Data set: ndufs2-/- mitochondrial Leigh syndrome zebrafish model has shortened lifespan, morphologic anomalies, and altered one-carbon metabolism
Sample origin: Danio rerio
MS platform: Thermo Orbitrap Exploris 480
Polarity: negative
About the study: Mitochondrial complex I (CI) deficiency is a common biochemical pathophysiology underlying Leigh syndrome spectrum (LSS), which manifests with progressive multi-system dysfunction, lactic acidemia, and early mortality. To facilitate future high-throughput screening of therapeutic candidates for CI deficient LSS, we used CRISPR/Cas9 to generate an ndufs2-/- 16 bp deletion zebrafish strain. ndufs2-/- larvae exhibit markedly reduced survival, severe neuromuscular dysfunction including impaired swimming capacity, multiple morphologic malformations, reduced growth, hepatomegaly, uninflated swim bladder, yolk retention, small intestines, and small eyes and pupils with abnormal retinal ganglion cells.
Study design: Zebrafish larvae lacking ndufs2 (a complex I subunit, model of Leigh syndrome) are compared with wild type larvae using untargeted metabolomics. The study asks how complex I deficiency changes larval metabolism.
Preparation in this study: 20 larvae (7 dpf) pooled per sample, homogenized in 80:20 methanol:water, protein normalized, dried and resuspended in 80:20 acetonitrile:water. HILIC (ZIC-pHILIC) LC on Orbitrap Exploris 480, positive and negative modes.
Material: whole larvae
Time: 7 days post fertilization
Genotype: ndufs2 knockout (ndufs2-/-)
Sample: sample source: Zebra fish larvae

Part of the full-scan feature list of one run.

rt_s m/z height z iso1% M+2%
35 158.940 6.8e5 - - -
35 123.903 4.1e5 - - -
35 239.872 2.3e5 - - -
35 125.901 1.4e5 - - -
36 194.906 1.8e6 - - -
36 114.937 1.8e6 - - -
36 166.055 1.8e6 - - -
36 162.894 7.8e5 - - -
36 139.939 6.4e5 - - -
36 184.938 5.9e5 - - -
36 270.102 5.9e5 - - -
36 134.048 5.6e5 - - -
36 159.894 5.2e5 - - -
36 160.893 5.0e5 - - -
36 156.895 4.9e5 - - -
36 240.871 4.8e5 - - -
36 136.949 3.7e5 - - -
36 191.020 3.7e5 - - -
36 316.891 3.5e5 1 21 -
36 161.894 3.3e5 - - -
36 158.894 3.3e5 - - -
36 237.872 3.2e5 - - -
36 157.124 3.1e5 - - -
36 200.912 3.1e5 - - -
36 96.960 2.9e5 - - -
36 238.871 2.8e5 - - -
36 641.092 2.8e5 - - -
36 234.873 2.8e5 - - -
36 186.934 2.5e5 - - -
36 242.874 2.5e5 - - -
36 258.871 2.2e5 - - -
36 276.932 2.2e5 - - -
36 258.922 2.2e5 - - -
36 169.834 2.0e5 - - -
36 167.837 2.0e5 - - -
36 236.871 1.9e5 - - -
36 145.062 1.8e5 - - -
36 119.035 1.8e5 - - -
36 257.240 1.8e5 - - -
36 174.888 1.8e5 - - -
36 141.938 1.7e5 - - -
36 210.029 1.7e5 - - -
36 195.907 1.7e5 - - -
36 202.908 1.4e5 - - -
36 203.020 1.4e5 - - -
38 112.986 1.8e6 - - -
38 134.895 1.8e6 - - -
38 117.929 1.2e6 - - -
38 531.301 9.7e5 1 22 -
38 98.967 6.1e5 - - -
38 136.892 5.6e5 - - -
38 216.854 3.2e5 - - -
38 95.980 2.5e5 - - -
38 99.007 2.5e5 - - -
38 480.311 1.9e5 - - -
38 223.925 1.9e5 - - -
38 138.020 1.9e5 - - -
38 158.871 1.7e5 - - -
38 135.895 1.5e5 - - -
38 133.015 1.4e5 - - -
39 114.934 5.5e5 - - -
39 330.920 2.6e5 - - -
39 110.899 2.4e5 - - -
39 159.940 2.0e5 - - -
39 187.098 1.6e5 - - -
39 238.914 1.6e5 - - -
41 154.948 1.1e6 - - -
41 94.925 8.0e5 - - -
41 160.936 5.2e5 - - -
41 164.896 3.8e5 - - -
41 196.065 3.6e5 - - -
41 242.177 2.9e5 - - -
41 198.906 2.2e5 - - -
41 88.988 2.1e5 - - -
41 146.046 2.1e5 - - -
41 112.016 1.8e5 - - -
41 185.082 1.6e5 - - -
41 270.936 1.4e5 - - -
42 155.002 1.8e6 1 3 -
42 248.974 1.6e6 - - -
42 279.010 7.8e5 - - -
42 168.003 6.7e5 - - -
42 173.958 4.6e5 - - -
42 169.099 3.7e5 - - -
42 174.955 3.1e5 - - -
42 232.925 3.0e5 - - -
42 232.980 3.0e5 - - -
42 174.947 2.7e5 - - -
42 231.996 2.5e5 - - -
42 339.099 2.3e5 - - -
42 247.970 2.0e5 - - -
42 88.041 1.8e5 - - -
42 215.964 1.6e5 - - -
44 112.986 2.0e6 - - -
44 136.943 1.6e6 - - -
44 92.928 1.1e6 - - -
44 141.017 1.1e6 - - -
44 185.969 9.4e5 - - -
44 253.087 7.1e5 - - -
44 189.985 5.6e5 - - -
